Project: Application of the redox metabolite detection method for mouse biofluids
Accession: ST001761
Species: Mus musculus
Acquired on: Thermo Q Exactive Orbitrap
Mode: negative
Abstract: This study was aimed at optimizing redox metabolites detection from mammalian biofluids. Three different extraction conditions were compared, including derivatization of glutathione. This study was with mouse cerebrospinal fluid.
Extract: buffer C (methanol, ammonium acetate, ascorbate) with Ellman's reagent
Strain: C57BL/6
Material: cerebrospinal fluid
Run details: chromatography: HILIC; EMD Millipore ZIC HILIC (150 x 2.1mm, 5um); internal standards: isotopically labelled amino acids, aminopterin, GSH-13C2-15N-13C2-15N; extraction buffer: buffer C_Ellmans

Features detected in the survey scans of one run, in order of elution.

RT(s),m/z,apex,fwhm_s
302,458.903,6.1e4,4
303,283.264,4.7e5,76
303,180.993,1.8e5,22
303,96.978,1.4e5,13
303,395.055,9.0e4,9
303,595.984,8.2e4,9
303,499.972,6.7e4,4
303,553.005,5.6e4,7
304,394.916,1.2e5,4
304,395.024,7.9e4,4
304,153.993,6.0e5,6
304,168.082,1.9e5,47
304,257.949,1.6e5,6
304,258.012,1.2e5,3
304,173.007,1.1e5,9
304,250.145,4.4e4,4
306,394.924,3.5e5,6
306,257.959,3.1e5,6
306,260.003,6.1e4,12
306,395.016,3.2e5,4
306,258.008,3.0e5,5
306,394.909,2.9e5,4
306,257.952,2.2e5,4
306,162.002,1.9e5,9
306,269.249,1.8e5,41
306,223.029,1.2e5,4
306,108.004,1.1e5,41
306,362.970,1.1e5,6
306,472.943,1.1e5,6
306,84.331,9.9e4,15
306,396.997,9.7e4,4
306,259.018,9.6e4,4
306,126.968,9.0e4,6
306,259.963,8.3e4,4
306,242.221,6.3e4,7
307,395.941,8.9e4,10
307,340.204,5.4e4,7
307,161.009,1.2e5,13
307,228.997,9.2e4,9
309,265.148,3.4e5,12
